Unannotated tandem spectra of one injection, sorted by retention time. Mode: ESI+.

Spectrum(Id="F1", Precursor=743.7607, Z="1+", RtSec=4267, msms={309.2885: 0.07, 323.2908: 0.08, 337.3409: 0.06, 351.3110: 0.07, 365.4094: 0.08, 393.3865: 0.06, 407.4221: 0.07, 435.4371: 0.07, 449.5511: 0.07, 603.6113: 0.06, 687.7955: 0.06, 697.8345: 0.06, 707.8253: 0.09, 725.8619: 1.00})

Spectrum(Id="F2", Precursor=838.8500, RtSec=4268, msms={522.5276: 0.06, 523.5120: 0.06, 565.5649: 0.05, 566.6938: 0.06, 567.6089: 0.06, 585.6946: 0.05, 653.6548: 0.32, 726.8159: 0.07, 737.9280: 0.05, 781.9440: 0.12, 782.8047: 1.00, 791.6510: 0.12, 820.9439: 0.13, 821.8412: 0.07})

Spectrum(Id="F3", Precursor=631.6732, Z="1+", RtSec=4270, msms={151.1335: 0.10, 193.1949: 0.10, 390.4731: 0.14, 393.4592: 0.09, 421.4398: 0.09, 435.4931: 0.09, 463.4973: 0.10, 477.5385: 0.10, 491.5519: 0.08, 505.5966: 0.10, 519.5961: 0.09, 547.6586: 0.10, 613.7170: 1.00, 614.6491: 0.11})

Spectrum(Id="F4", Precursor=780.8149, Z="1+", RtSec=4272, msms={389.3474: 0.19, 392.2217: 0.56, 420.3569: 0.12, 509.4634: 0.18, 639.5993: 0.18, 673.7562: 0.17, 697.8243: 0.14, 709.9193: 0.17, 715.8037: 0.28, 717.8117: 0.26, 727.7690: 0.23, 745.7751: 0.67, 762.7610: 1.00, 763.7946: 0.54})

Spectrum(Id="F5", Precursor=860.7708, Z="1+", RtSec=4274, msms={535.5374: 0.08, 549.5108: 0.17, 561.5369: 0.85, 563.5294: 0.50, 575.5566: 0.82, 577.5518: 0.13, 587.5305: 0.37, 589.5659: 1.00, 601.5756: 0.21, 603.5782: 0.34, 615.5655: 0.11, 825.7584: 0.18, 843.1235: 0.16, 843.8670: 0.96})

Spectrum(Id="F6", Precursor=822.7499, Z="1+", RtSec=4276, msms={495.5237: 0.08, 521.5955: 0.02, 523.5367: 0.91, 535.5375: 0.03, 537.5376: 0.05, 549.5478: 1.00, 551.5435: 0.31, 563.5472: 0.07, 577.5823: 0.88, 805.2054: 0.02, 805.8298: 0.14})

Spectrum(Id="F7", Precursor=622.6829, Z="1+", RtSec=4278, msms={267.3066: 0.08, 282.2934: 0.17, 298.3160: 0.10, 300.3427: 0.72, 323.3826: 0.10, 328.3997: 0.08, 354.4377: 0.10, 356.4370: 1.00, 384.4656: 0.06, 426.4375: 0.18, 534.6016: 0.06, 577.8015: 0.06, 604.7466: 0.33, 605.6965: 0.55})

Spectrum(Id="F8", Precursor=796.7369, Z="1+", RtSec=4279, msms={495.5135: 0.10, 523.5272: 1.00, 537.5374: 0.09, 551.5321: 0.58, 579.5613: 0.06})

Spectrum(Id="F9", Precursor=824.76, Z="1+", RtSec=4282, msms={496.4965: 0.09, 523.5684: 0.28, 524.5465: 0.71, 525.5009: 0.68, 549.5751: 0.21, 550.5980: 0.82, 551.5591: 1.00, 552.5569: 0.29, 553.5402: 0.34, 577.6724: 0.16, 578.6148: 0.60, 579.5714: 0.88, 806.9187: 0.07, 807.8189: 0.25})

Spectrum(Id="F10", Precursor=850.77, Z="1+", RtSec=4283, msms={522.5555: 0.09, 523.5402: 0.08, 549.6701: 0.30, 550.6151: 0.95, 551.5323: 1.00, 575.6620: 0.10, 576.6517: 0.35, 577.6234: 0.57, 578.5932: 0.52, 579.5529: 0.64, 603.6016: 0.06, 604.6306: 0.26, 605.6096: 0.38, 833.8584: 0.41})

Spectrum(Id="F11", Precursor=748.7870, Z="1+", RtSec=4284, msms={674.8251: 0.04, 695.7990: 0.11, 713.7807: 1.00, 714.4011: 0.02, 730.8607: 0.10, 731.8335: 0.26})

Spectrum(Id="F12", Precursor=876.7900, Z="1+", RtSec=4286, msms={549.5010: 0.06, 575.6423: 0.25, 576.5986: 0.89, 577.5282: 1.00, 578.5139: 0.23, 579.5185: 0.24, 601.5887: 0.07, 602.6047: 0.30, 603.6022: 0.45, 604.5913: 0.44, 605.5554: 0.55, 841.8356: 0.07, 859.1628: 0.10, 859.8395: 0.70})

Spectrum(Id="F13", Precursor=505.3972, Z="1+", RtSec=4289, msms={95.0852: 0.53, 109.1008: 1.00, 111.1157: 0.43, 117.8419: 0.26, 123.1161: 0.99, 137.1322: 0.67, 209.9821: 0.27, 215.8133: 0.31, 295.3515: 0.33, 373.4079: 0.31, 447.8618: 0.30})

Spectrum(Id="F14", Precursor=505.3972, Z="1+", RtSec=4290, msms={109.1399: 0.80, 179.1946: 0.84, 193.2485: 0.92, 267.2951: 0.49, 277.3157: 0.48, 281.3445: 0.84, 333.3748: 0.60, 361.3677: 0.39, 379.4412: 0.92, 407.6596: 0.39, 445.5349: 0.36, 449.4773: 0.40, 488.7077: 1.00, 496.8434: 0.60})

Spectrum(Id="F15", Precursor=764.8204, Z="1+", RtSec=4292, msms={579.6594: 0.05, 685.8594: 0.02, 688.8945: 0.04, 689.7427: 0.11, 708.9034: 0.02, 709.7735: 0.02, 711.8099: 0.16, 728.6646: 0.02, 729.8158: 0.70, 746.8263: 0.60, 747.7962: 1.00})

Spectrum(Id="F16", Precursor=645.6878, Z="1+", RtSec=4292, msms={351.3552: 0.12, 421.4442: 0.13, 435.4580: 0.14, 449.4713: 0.13, 463.4886: 0.15, 477.5207: 0.14, 491.5353: 0.12, 505.5146: 0.13, 519.5792: 0.17, 547.6598: 0.15, 561.6071: 0.14, 575.6778: 0.14, 589.6873: 0.17, 627.7090: 1.00})

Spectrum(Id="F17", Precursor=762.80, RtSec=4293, msms={184.1570: 0.14, 297.3295: 0.05, 367.2380: 0.06, 381.4235: 0.04, 395.2471: 0.04, 409.3702: 0.05, 451.4367: 0.04, 577.6022: 0.11, 709.8439: 0.06, 726.8565: 0.04, 727.8209: 0.42, 744.0754: 0.10, 745.0214: 0.52, 745.8366: 1.00})

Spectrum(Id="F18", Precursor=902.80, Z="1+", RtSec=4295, msms={601.6974: 0.30, 602.6860: 0.88, 603.6292: 1.00, 604.6333: 0.41, 605.5977: 0.40, 631.6699: 0.03, 867.8723: 0.12, 885.0790: 0.13, 885.9045: 0.96})

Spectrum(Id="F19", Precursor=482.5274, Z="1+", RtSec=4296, msms={272.2942: 0.05, 282.3146: 1.00, 286.3093: 0.03, 300.3251: 0.03, 352.3928: 0.14, 354.4080: 0.02, 370.4032: 0.03, 394.4396: 0.14, 482.5289: 0.09})

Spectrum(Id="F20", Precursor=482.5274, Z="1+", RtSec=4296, msms={272.3201: 0.10, 282.3110: 1.00, 282.9487: 0.04, 286.3243: 0.06, 300.3483: 0.04, 310.3575: 0.06, 352.4050: 0.24, 354.4030: 0.04, 356.4062: 0.02, 357.4426: 0.02, 370.4254: 0.04, 394.4677: 0.27, 436.5192: 0.05})

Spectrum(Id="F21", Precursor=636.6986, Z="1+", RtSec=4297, msms={282.3152: 0.02, 296.3306: 0.05, 300.3255: 0.18, 324.3615: 0.01, 328.3567: 0.02, 338.3777: 0.02, 352.3933: 0.04, 356.3882: 0.14, 604.6381: 0.03, 618.6903: 0.04, 636.7003: 1.00})

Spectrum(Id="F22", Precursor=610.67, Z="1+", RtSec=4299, msms={296.7990: 0.06, 297.8807: 0.09, 353.8105: 0.18, 591.4728: 0.08, 592.1458: 1.00})

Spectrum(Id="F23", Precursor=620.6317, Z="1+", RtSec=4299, msms={95.0851: 0.06, 109.1009: 0.04, 123.1166: 0.02, 282.3151: 0.12, 298.3098: 0.96, 308.3309: 0.03, 326.3413: 0.15, 338.3777: 0.43, 354.3726: 1.00, 364.3932: 0.06, 382.4035: 0.36})

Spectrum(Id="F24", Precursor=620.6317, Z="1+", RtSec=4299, msms={282.3175: 0.10, 298.3125: 0.85, 308.3314: 0.07, 326.3639: 0.21, 338.3841: 0.44, 354.3770: 1.00, 364.3910: 0.31, 382.4045: 0.82, 383.0167: 0.03, 602.6773: 0.04})

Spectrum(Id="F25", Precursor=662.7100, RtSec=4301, msms={97.1006: 0.01, 123.1167: 0.01, 284.2942: 0.15, 312.3243: 0.01, 326.3412: 0.01, 340.3566: 0.26, 356.3878: 0.04, 645.6896: 0.01, 662.7162: 1.00})

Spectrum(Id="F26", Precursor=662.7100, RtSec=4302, msms={284.2798: 0.34, 312.3028: 0.04, 326.3935: 0.04, 340.3541: 1.00, 356.4022: 0.12, 627.7824: 0.02, 644.7101: 0.16, 645.7123: 0.21})

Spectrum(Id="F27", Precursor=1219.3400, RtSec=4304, msms={609.0116: 0.28, 609.9888: 1.00, 610.7441: 0.59, 611.5782: 0.26})

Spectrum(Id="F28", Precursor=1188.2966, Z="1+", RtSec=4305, msms={296.3304: 0.23, 297.3337: 0.18, 324.3618: 0.10, 352.3930: 0.17, 353.3964: 0.17, 580.6375: 0.45, 581.6409: 0.97, 582.6439: 0.62, 583.6470: 0.11, 591.6609: 0.09, 608.6688: 0.39, 609.6716: 1.00, 610.6749: 0.73, 611.6785: 0.14})

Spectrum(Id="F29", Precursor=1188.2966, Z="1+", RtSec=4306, msms={580.8719: 0.58, 581.7497: 0.94, 582.6551: 0.46, 608.9700: 0.64, 609.7872: 1.00, 610.6635: 0.55})

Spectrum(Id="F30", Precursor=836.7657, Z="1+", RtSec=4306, msms={509.4769: 0.06, 523.5043: 0.12, 535.5167: 0.08, 537.4858: 0.82, 549.4974: 0.25, 551.5062: 0.40, 563.5104: 1.00, 564.2489: 0.02, 565.4977: 0.36, 577.5248: 0.56, 591.5444: 0.23, 819.7762: 0.15})

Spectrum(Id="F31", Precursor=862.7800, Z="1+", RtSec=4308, msms={535.5651: 0.07, 549.5579: 0.15, 561.6355: 0.02, 563.5787: 1.00, 565.5686: 0.05, 575.6066: 0.11, 577.5890: 0.61, 589.6036: 0.43, 591.5970: 0.28, 603.6362: 0.20, 605.6097: 0.02, 617.6263: 0.08, 845.8357: 0.25})

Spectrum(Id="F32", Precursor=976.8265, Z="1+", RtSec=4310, msms={293.2275: 0.03, 311.2590: 0.05, 341.3021: 0.03, 627.6038: 0.07, 629.6141: 0.17, 631.6013: 1.00, 649.5462: 0.12, 653.5809: 0.09, 655.6341: 0.20, 657.6091: 0.04, 675.5785: 0.09, 677.5940: 0.15, 941.8235: 0.05, 959.8580: 0.66})

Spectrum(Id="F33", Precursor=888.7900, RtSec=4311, msms={561.4976: 0.05, 563.5334: 0.05, 575.5320: 0.17, 577.5440: 0.07, 589.5455: 1.00, 591.5305: 0.11, 601.5366: 0.07, 603.5562: 0.52, 615.5681: 0.10, 617.5568: 0.21, 629.5832: 0.03, 853.7750: 0.04, 871.1667: 0.04, 871.8482: 0.35})

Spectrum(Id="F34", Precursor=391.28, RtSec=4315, msms={113.0962: 0.33, 149.0127: 1.00, 167.0344: 0.24, 261.1156: 0.17, 279.1173: 0.98, 373.3405: 0.07})

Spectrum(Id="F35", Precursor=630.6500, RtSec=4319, msms={264.3307: 0.07, 306.3454: 1.00, 322.3517: 0.25, 342.3518: 0.05, 350.3976: 0.04, 377.3477: 0.14, 378.4143: 0.34, 600.8429: 0.09, 612.7040: 0.23, 613.6307: 0.05})

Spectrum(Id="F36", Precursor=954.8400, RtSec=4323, msms={604.6126: 0.08, 605.5841: 0.11, 606.5895: 0.14, 607.6005: 0.14, 626.5574: 0.05, 632.6439: 0.06, 652.6044: 0.10, 653.5940: 0.13, 654.5889: 0.18, 655.5765: 0.19, 919.8802: 0.06, 936.1893: 0.05, 936.9504: 0.26, 937.8585: 1.00})

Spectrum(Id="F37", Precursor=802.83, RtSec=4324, msms={184.0877: 0.03, 536.6146: 0.02, 746.9157: 0.04, 766.8980: 0.03, 767.9595: 0.10, 783.8860: 0.03, 784.8991: 0.24, 785.8221: 1.00})

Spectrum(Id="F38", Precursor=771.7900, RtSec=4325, msms={365.3889: 0.04, 379.3448: 0.05, 393.3515: 0.05, 407.4302: 0.05, 421.4391: 0.05, 435.4442: 0.05, 477.4660: 0.05, 631.6972: 0.05, 645.7456: 0.04, 687.8259: 0.05, 713.7469: 0.08, 735.9146: 0.07, 753.8576: 1.00, 754.9398: 0.05})

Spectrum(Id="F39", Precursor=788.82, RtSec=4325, msms={95.0849: 0.02, 97.1006: 0.02, 109.1007: 0.03, 123.1166: 0.03, 184.0730: 1.00, 185.0771: 0.02, 770.8148: 0.06})

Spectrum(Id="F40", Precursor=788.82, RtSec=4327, msms={184.0331: 0.36, 324.3538: 0.02, 603.6332: 0.12, 647.7427: 0.04, 728.9538: 0.03, 730.8873: 0.06, 732.8724: 0.03, 747.0162: 0.04, 752.9449: 0.16, 753.9017: 0.07, 756.9899: 0.04, 769.9120: 0.07, 770.9510: 1.00, 771.9008: 0.29})

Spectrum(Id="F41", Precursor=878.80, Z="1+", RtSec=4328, msms={550.5496: 0.05, 551.5532: 0.05, 576.6780: 0.03, 577.6389: 0.30, 578.6418: 1.00, 579.5694: 0.96, 603.6088: 0.09, 604.6141: 0.37, 605.5865: 0.46, 606.5952: 0.06, 607.5877: 0.08, 633.6411: 0.05, 860.9868: 0.03, 861.8690: 0.29})

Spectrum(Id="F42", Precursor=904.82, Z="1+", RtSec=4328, msms={576.5878: 0.03, 577.6215: 0.03, 603.7943: 0.33, 604.6986: 0.99, 605.6022: 1.00, 631.6508: 0.03, 632.6824: 0.05, 633.6733: 0.05, 887.0557: 0.04, 887.9406: 0.34})

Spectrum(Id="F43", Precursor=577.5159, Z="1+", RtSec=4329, msms={93.0694: 0.16, 95.0850: 1.00, 97.1007: 0.42, 107.0851: 0.16, 109.1008: 0.67, 111.1164: 0.16, 121.1008: 0.42, 123.1165: 0.29, 135.1165: 0.36, 137.1322: 0.11, 149.1321: 0.19, 247.2416: 0.09, 265.2519: 0.13, 577.5176: 0.29})

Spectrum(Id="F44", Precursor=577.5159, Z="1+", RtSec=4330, msms={123.0928: 0.06, 135.1485: 0.10, 137.1514: 0.07, 151.1770: 0.07, 165.1888: 0.05, 221.2604: 0.06, 237.2211: 0.05, 239.2617: 0.48, 247.2835: 0.20, 265.3029: 1.00, 293.3569: 0.05, 313.3086: 0.28, 321.3380: 0.17, 503.5516: 0.13})

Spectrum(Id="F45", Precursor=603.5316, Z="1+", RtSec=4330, msms={93.0694: 0.08, 95.0850: 0.37, 97.1006: 0.22, 107.0851: 0.09, 109.1008: 0.27, 111.1164: 0.12, 121.1008: 0.29, 123.1165: 0.13, 135.1165: 0.31, 149.1321: 0.17, 163.1477: 0.07, 247.2415: 0.18, 265.2518: 0.35, 603.5329: 1.00})

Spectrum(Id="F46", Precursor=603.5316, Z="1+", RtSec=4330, msms={135.0842: 0.08, 149.1109: 0.07, 151.1538: 0.04, 163.1812: 0.05, 177.1390: 0.03, 247.2718: 0.25, 265.2533: 1.00, 293.3304: 0.03, 321.2585: 0.23, 339.3109: 0.32, 511.5438: 0.03, 529.5362: 0.18, 547.5489: 0.05, 585.6298: 0.04})

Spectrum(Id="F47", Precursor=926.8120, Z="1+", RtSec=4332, msms={269.2185: 0.04, 287.2520: 0.09, 339.2917: 0.02, 341.3429: 0.03, 577.6176: 0.14, 579.5936: 0.11, 603.6427: 0.08, 605.6220: 1.00, 625.5823: 0.26, 627.5861: 0.27, 629.6423: 0.02, 653.6216: 0.07, 891.8770: 0.05, 909.8535: 0.69})

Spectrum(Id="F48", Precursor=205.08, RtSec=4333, msms={95.9623: 0.96, 107.0719: 0.77, 107.9084: 0.91, 125.9010: 1.00, 136.1481: 0.90, 153.0690: 0.99, 162.0001: 0.82, 169.9931: 0.93})

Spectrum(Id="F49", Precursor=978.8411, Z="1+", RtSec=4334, msms={605.6019: 0.06, 608.7816: 0.11, 609.7426: 0.14, 629.6248: 0.08, 631.6136: 0.28, 651.5734: 0.16, 653.6163: 0.07, 655.6703: 0.10, 657.6385: 0.09, 659.6668: 0.59, 677.6116: 0.10, 679.6130: 0.20, 944.0282: 0.06, 961.8629: 1.00})

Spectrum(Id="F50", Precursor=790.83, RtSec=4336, msms={605.6517: 0.22, 716.9967: 0.02, 737.9008: 0.13, 755.8835: 1.00, 772.9816: 0.10, 773.9224: 0.27})

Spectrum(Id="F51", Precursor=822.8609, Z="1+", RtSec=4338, msms={183.8818: 0.12, 521.4229: 0.11, 523.4891: 0.64, 549.5786: 1.00, 551.6312: 0.68, 577.6686: 0.60, 715.8320: 0.13, 734.9789: 0.15, 739.9427: 0.11, 757.9645: 0.30, 770.0572: 0.16, 788.0336: 0.21, 804.9166: 0.61, 805.9005: 0.23})

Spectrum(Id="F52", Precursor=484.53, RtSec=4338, msms={328.3562: 0.08, 329.3603: 0.31, 330.3632: 0.29, 339.3794: 0.03, 340.3816: 0.04, 356.3887: 0.14, 357.3911: 0.78, 358.3943: 1.00})

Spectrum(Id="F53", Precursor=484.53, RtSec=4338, msms={330.4067: 1.00})

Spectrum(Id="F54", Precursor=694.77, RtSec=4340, msms={336.4130: 0.02, 352.3872: 0.04, 356.4015: 0.13, 370.3531: 0.03, 371.3655: 0.04, 372.3916: 0.09, 382.3694: 0.03, 422.5055: 0.02, 676.7490: 0.26, 677.7267: 1.00, 694.7668: 0.67})

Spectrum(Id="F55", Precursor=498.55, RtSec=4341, msms={283.3199: 0.03, 300.3253: 0.34, 301.3284: 1.00, 302.3316: 0.70, 311.3500: 0.04, 312.3513: 0.03, 328.3555: 0.04, 329.3595: 0.12, 330.3622: 0.11, 338.3796: 0.03, 339.3810: 0.12, 340.3840: 0.12, 410.4641: 0.05, 498.5480: 0.19})

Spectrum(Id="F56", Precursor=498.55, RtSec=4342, msms={301.3681: 1.00, 302.3592: 0.74, 329.3717: 0.04, 498.5552: 0.04})

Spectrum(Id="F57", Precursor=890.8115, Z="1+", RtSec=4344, msms={563.5829: 0.14, 577.6088: 0.52, 589.6821: 0.07, 591.6047: 1.00, 592.2676: 0.02, 603.6143: 0.25, 605.6337: 0.12, 617.6138: 0.35, 619.6177: 0.06, 631.6279: 0.07, 645.6539: 0.02, 873.8448: 0.25})

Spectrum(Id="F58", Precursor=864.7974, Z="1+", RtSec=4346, msms={537.5789: 0.11, 549.6227: 0.02, 551.5596: 0.33, 563.6151: 0.29, 565.5742: 0.79, 577.5795: 0.63, 579.5773: 0.13, 591.5984: 1.00, 593.5800: 0.07, 605.6129: 0.20, 619.6167: 0.07, 847.8893: 0.15})

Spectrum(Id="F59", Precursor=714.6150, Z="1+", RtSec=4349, msms={369.4099: 1.00, 370.1873: 0.02, 697.6035: 0.27})

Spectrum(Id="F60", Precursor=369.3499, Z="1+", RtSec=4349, msms={95.0850: 0.04, 109.1007: 0.06, 135.1165: 0.09, 147.1165: 0.12, 149.1320: 0.06, 161.1321: 0.12, 175.1475: 0.06, 189.1633: 0.04, 215.1789: 0.05, 243.2101: 0.06, 257.2258: 0.04, 259.2415: 0.06, 287.2725: 0.04, 369.3507: 1.00})

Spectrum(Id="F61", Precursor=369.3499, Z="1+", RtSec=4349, msms={135.1053: 0.55, 147.0881: 0.49, 161.1263: 0.61, 175.1499: 0.31, 189.1797: 0.43, 203.1420: 0.47, 215.1555: 0.41, 229.1749: 0.28, 233.2232: 0.56, 243.1980: 1.00, 257.3079: 0.52, 259.2208: 0.50, 273.2343: 0.40, 287.2462: 0.64})

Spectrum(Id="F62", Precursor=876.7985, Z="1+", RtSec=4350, msms={549.5689: 0.07, 551.5423: 0.04, 575.6282: 0.14, 577.5840: 1.00, 578.3093: 0.02, 579.5943: 0.18, 603.6093: 0.42, 605.6337: 0.20, 631.6601: 0.03, 859.2740: 0.04, 859.9536: 0.12})

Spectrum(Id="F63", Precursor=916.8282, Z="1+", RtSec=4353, msms={577.6025: 0.07, 589.5961: 0.15, 591.5955: 0.08, 603.6099: 0.55, 605.6147: 0.04, 615.6349: 0.06, 617.6269: 1.00, 629.6214: 0.05, 631.6360: 0.20, 643.6321: 0.10, 645.6359: 0.07, 881.8552: 0.04, 899.2636: 0.04, 899.9281: 0.36})

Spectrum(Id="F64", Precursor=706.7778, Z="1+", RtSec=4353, msms={184.0664: 0.03, 300.3354: 0.02, 342.3997: 0.03, 370.3491: 0.02, 671.8265: 0.02, 688.1953: 0.04, 689.7202: 1.00})

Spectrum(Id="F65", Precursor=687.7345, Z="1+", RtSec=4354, msms={421.4483: 0.11, 449.4381: 0.12, 463.4593: 0.13, 477.4587: 0.13, 505.4777: 0.14, 519.5261: 0.13, 533.5800: 0.13, 547.5809: 0.12, 561.6100: 0.12, 589.6317: 0.11, 603.6357: 0.14, 617.6409: 0.14, 631.6942: 0.14, 669.7283: 1.00})

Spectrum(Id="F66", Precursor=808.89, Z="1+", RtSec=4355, msms={753.6801: 0.05, 755.8862: 0.02, 772.9522: 0.12, 773.9038: 0.17, 790.9209: 1.00, 791.9061: 0.09, 808.8889: 0.16})

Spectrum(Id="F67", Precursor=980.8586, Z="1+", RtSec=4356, msms={577.5387: 0.05, 603.5564: 0.05, 625.5590: 0.05, 629.6110: 0.05, 631.6046: 0.15, 633.6272: 0.03, 653.5657: 0.15, 655.5877: 0.05, 679.5739: 0.06, 681.6125: 0.21, 687.6782: 0.05, 707.6006: 0.06, 945.9178: 0.05, 963.8743: 1.00})

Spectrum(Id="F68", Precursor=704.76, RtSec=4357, msms={184.1747: 0.05, 284.3026: 0.48, 320.3380: 0.06, 338.4196: 0.04, 340.3715: 0.55, 380.4314: 0.37, 563.7618: 0.02, 606.8010: 0.03, 644.9180: 0.02, 646.8391: 0.02, 668.9406: 0.04, 669.8098: 0.12, 686.7502: 0.47, 687.8312: 1.00})

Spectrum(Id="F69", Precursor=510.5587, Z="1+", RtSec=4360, msms={272.3241: 0.13, 300.3482: 1.00, 310.3760: 0.39, 338.3965: 0.10, 339.4021: 0.02, 340.4131: 0.26, 356.3920: 0.14, 380.4593: 0.10, 382.4546: 0.02, 422.5123: 0.13})

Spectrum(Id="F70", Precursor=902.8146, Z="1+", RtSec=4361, msms={271.2402: 0.03, 289.2312: 0.07, 575.5052: 0.05, 577.5481: 0.06, 579.5646: 0.86, 601.5488: 0.25, 603.5447: 1.00, 605.5635: 0.12, 629.5878: 0.20, 631.5865: 0.07, 633.6249: 0.03, 867.8748: 0.06, 885.1163: 0.09, 885.8451: 0.43})

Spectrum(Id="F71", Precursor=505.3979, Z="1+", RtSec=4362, msms={193.1481: 0.09, 281.1799: 0.08, 393.3887: 0.13, 417.2563: 0.11, 421.4140: 0.06, 435.7019: 0.05, 447.4976: 0.11, 449.3669: 0.06, 460.5270: 0.06, 462.5537: 0.06, 469.4789: 0.12, 487.5563: 1.00, 488.4403: 0.09, 497.0719: 0.05})

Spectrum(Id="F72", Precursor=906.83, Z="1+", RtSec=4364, msms={577.6539: 0.15, 578.6320: 0.40, 579.6004: 0.37, 603.7459: 0.09, 604.7378: 0.32, 605.7192: 0.61, 606.6732: 0.89, 607.5908: 1.00, 631.6814: 0.06, 632.6852: 0.22, 633.6503: 0.33, 635.6703: 0.06, 661.6973: 0.08, 889.9283: 0.36})

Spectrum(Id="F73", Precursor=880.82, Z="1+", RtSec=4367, msms={551.5630: 0.09, 552.5741: 0.16, 553.5553: 0.14, 577.6797: 0.20, 578.6613: 0.74, 579.6065: 1.00, 580.5568: 0.71, 581.4941: 0.75, 605.6720: 0.18, 606.6379: 0.67, 607.5546: 0.87, 635.6155: 0.05, 863.0826: 0.04, 863.8601: 0.20})

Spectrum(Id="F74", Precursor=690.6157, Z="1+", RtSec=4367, msms={103.9947: 0.81, 158.1115: 0.91, 511.3033: 0.91, 524.1854: 0.95, 687.9955: 1.00})

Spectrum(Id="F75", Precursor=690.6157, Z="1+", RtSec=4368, msms={340.3791: 0.02, 369.3640: 1.00, 536.8293: 0.02, 654.8682: 0.02, 662.0073: 0.05, 672.1011: 0.03, 672.8042: 0.11, 673.7701: 0.23})

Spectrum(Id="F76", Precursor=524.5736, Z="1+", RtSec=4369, msms={268.2990: 0.04, 282.3148: 1.00, 286.3095: 0.08, 296.3305: 0.02, 300.3253: 0.08, 352.3928: 0.02, 436.4863: 0.22, 524.5751: 0.30})

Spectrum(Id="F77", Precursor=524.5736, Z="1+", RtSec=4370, msms={283.1078: 1.00, 301.0439: 0.19, 396.4790: 0.36, 426.5174: 0.09, 437.2253: 0.75, 438.4733: 0.10, 468.6806: 0.17, 478.6649: 0.26, 492.7285: 0.10, 506.6622: 1.00, 507.6638: 0.37})

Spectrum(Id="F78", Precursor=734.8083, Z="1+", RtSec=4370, msms={169.1661: 0.02, 183.2139: 0.02, 184.0487: 0.05, 300.3069: 0.03, 370.4036: 0.07, 536.7905: 0.06, 715.9357: 0.04, 717.0991: 0.24, 717.8698: 1.00})

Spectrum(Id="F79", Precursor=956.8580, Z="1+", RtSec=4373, msms={577.5811: 0.10, 601.6190: 0.16, 603.6112: 0.30, 629.6616: 0.50, 631.6780: 0.34, 655.7322: 0.06, 657.6762: 1.00, 659.6701: 0.20, 683.6993: 0.11, 685.6722: 0.11, 687.7078: 0.05, 921.9614: 0.14, 939.2766: 0.11, 939.9555: 0.93})

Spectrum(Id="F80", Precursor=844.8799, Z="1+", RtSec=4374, msms={95.0848: 0.04, 97.1005: 0.02, 109.1009: 0.04, 111.1164: 0.03, 123.1164: 0.06, 124.9999: 0.04, 126.1279: 0.04, 137.1320: 0.03, 184.0730: 1.00, 536.6116: 0.16, 788.7451: 0.04, 826.8665: 0.11})

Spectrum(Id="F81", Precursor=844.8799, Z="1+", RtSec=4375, msms={184.0436: 0.10, 536.7031: 0.24, 576.6253: 0.04, 659.6583: 0.22, 701.8918: 0.04, 787.0461: 0.05, 788.9299: 0.22, 792.0170: 0.04, 799.2053: 0.03, 808.9980: 0.07, 809.9740: 0.21, 813.0378: 0.06, 826.9869: 0.84, 827.9670: 1.00})

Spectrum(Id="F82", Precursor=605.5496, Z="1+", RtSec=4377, msms={135.0785: 0.10, 137.1225: 0.10, 149.0799: 0.10, 151.1665: 0.12, 265.2352: 1.00, 267.3229: 0.29, 293.2677: 0.36, 321.3136: 0.30, 341.3218: 0.38, 349.3128: 0.09, 350.3100: 0.11, 531.5369: 0.15, 586.6165: 0.12, 587.6019: 0.24})

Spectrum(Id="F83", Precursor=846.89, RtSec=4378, msms={184.0323: 0.18, 547.5601: 0.07, 549.5986: 0.07, 550.6157: 0.10, 575.6602: 0.10, 590.7927: 0.06, 661.6545: 0.16, 787.0876: 0.06, 794.0902: 0.06, 811.0385: 0.15, 811.9873: 0.46, 812.9924: 0.07, 828.9856: 1.00, 829.9631: 0.87})

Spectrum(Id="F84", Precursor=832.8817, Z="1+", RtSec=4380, msms={184.0981: 0.21, 267.2433: 0.02, 508.6887: 0.04, 548.6666: 0.06, 566.6648: 0.04, 576.7397: 0.02, 594.7719: 0.02, 739.8553: 0.02, 758.9968: 0.05, 779.9652: 0.11, 797.1008: 0.06, 797.9924: 1.00, 815.0231: 0.21, 815.9748: 0.22})

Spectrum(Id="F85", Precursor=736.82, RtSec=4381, msms={356.4030: 0.10, 371.4040: 0.04, 582.6218: 0.03, 680.7765: 0.07, 717.5541: 0.02, 718.8849: 0.22, 719.7767: 1.00})

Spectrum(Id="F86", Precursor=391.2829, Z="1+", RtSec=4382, msms={113.0894: 0.31, 149.0512: 0.93, 167.0290: 0.19, 261.1130: 0.15, 279.1640: 1.00, 373.4458: 0.04})

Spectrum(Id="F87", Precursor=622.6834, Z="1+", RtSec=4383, msms={310.3445: 0.05, 576.7180: 1.00, 604.7524: 0.58, 605.7688: 0.28})

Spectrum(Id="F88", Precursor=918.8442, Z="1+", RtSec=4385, msms={563.5054: 0.16, 577.5425: 0.22, 591.5742: 0.63, 603.5837: 0.13, 605.5764: 0.74, 617.6197: 0.52, 619.5861: 1.00, 631.6207: 0.19, 633.6041: 0.17, 645.5996: 0.37, 647.6180: 0.08, 659.6227: 0.16, 901.1860: 0.06, 901.9153: 0.35})

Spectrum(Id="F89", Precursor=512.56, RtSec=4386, msms={356.3877: 0.18, 357.3910: 0.92, 358.3941: 1.00})

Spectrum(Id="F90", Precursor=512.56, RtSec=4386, msms={356.5262: 0.22, 357.4790: 0.95, 358.4288: 1.00})

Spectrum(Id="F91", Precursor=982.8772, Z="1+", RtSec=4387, msms={577.5850: 0.05, 603.5818: 0.06, 605.6160: 0.05, 627.6430: 0.08, 631.6525: 0.12, 633.6644: 0.08, 655.6754: 0.16, 659.6719: 0.06, 681.6635: 0.10, 683.6972: 0.25, 687.6971: 0.04, 709.7916: 0.08, 947.9631: 0.09, 965.9611: 1.00})

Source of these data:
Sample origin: Homo sapiens
MS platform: LTQ Orbitrap Velos
Preparation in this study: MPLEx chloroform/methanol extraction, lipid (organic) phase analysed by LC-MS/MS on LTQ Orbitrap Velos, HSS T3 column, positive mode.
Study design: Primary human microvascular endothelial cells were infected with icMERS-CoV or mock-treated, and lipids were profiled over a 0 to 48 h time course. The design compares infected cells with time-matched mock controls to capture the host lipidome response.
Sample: material: primary human microvascular endothelial cells; method: lipidomics, positive mode, HSS T3 column, LTQ Orbitrap Velos; extract: MPLEx chloroform phase (lipids); treatment: icMERS-CoV infection; time: 0 h
Data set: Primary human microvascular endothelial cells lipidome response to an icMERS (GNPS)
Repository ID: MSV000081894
